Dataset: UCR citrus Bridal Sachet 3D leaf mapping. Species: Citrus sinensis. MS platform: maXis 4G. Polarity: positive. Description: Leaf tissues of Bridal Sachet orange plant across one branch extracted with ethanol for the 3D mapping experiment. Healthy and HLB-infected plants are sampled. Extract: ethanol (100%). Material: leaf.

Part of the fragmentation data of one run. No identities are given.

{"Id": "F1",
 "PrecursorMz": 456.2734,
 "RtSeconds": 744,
 "mz": [456.273, 389.215, 133.082, 407.200, 89.056, 265.145, 437.249, 445.781, 364.178, 231.097],
 "relInt": [100.0, 34.4, 30.0, 14.7, 14.4, 9.7, 9.7, 9.7, 9.4, 8.8]}

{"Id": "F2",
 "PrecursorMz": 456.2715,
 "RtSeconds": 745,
 "mz": [456.272, 389.214, 133.086, 445.287, 188.104, 82.940, 199.134, 372.819, 89.059, 166.094],
 "relInt": [100.0, 9.6, 9.0, 5.8, 5.6, 5.4, 4.8, 4.2, 4.1, 4.1]}

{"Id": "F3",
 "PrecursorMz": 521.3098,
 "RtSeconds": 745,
 "mz": [521.311, 503.305, 188.102, 455.255, 504.316, 437.235, 165.089, 134.087, 177.108, 501.332],
 "relInt": [100.0, 24.9, 18.5, 18.5, 16.8, 14.3, 13.1, 12.6, 12.3, 12.1]}

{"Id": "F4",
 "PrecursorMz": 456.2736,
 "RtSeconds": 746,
 "mz": [456.277, 445.281, 389.219, 210.118, 188.103, 254.143, 121.062, 166.085, 260.168, 133.084],
 "relInt": [100.0, 17.8, 16.2, 11.1, 10.4, 10.4, 7.7, 6.3, 6.3, 5.3]}

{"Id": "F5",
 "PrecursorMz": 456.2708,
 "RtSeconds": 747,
 "mz": [456.270, 282.191, 89.055, 445.272, 233.192, 407.216, 188.108, 316.168, 452.236, 171.060],
 "relInt": [100.0, 12.0, 9.7, 9.5, 9.2, 8.7, 8.4, 7.5, 7.0, 6.5]}

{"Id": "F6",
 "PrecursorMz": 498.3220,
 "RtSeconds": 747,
 "mz": [495.320, 496.328, 177.112, 489.825, 133.082, 188.102, 490.304, 494.316, 233.191, 121.061],
 "relInt": [100.0, 24.6, 8.1, 6.4, 6.2, 6.2, 5.6, 5.5, 5.4, 5.3]}

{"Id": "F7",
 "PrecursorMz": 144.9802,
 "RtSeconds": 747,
 "mz": [121.963, 144.979, 131.960, 123.962],
 "relInt": [100.0, 25.8, 15.7, 9.3]}

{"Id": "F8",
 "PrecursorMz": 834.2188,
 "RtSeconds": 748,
 "mz": [669.423, 371.105, 225.048, 299.062, 223.066, 670.426, 445.124, 355.068, 285.009, 372.108],
 "relInt": [100.0, 65.3, 50.3, 39.7, 33.1, 32.9, 27.0, 17.2, 16.1, 16.1]}

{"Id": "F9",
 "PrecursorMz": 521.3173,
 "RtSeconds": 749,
 "mz": [503.305, 254.142, 348.220, 89.054, 190.901, 113.130, 511.323, 518.360, 232.131, 178.121],
 "relInt": [100.0, 85.1, 74.4, 61.7, 55.3, 54.3, 52.1, 50.0, 45.7, 42.6]}

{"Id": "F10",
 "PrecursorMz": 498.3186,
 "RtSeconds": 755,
 "mz": [495.320, 496.322, 498.324, 133.080, 430.763, 489.812, 433.261],
 "relInt": [100.0, 23.5, 9.9, 6.4, 5.0, 4.3, 4.1]}

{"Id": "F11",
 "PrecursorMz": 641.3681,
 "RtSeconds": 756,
 "mz": [641.371, 639.370, 581.368, 284.818, 89.058, 233.196, 329.160, 609.378, 639.863, 153.005],
 "relInt": [100.0, 30.8, 3.4, 3.2, 2.4, 2.4, 2.3, 2.3, 2.3, 2.2]}

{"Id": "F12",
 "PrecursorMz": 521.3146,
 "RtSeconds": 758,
 "mz": [521.310, 455.274, 503.310, 407.198, 481.266, 504.319, 511.316, 290.829, 363.174, 391.190],
 "relInt": [100.0, 33.6, 23.0, 17.2, 15.7, 15.7, 15.7, 15.3, 14.6, 14.6]}
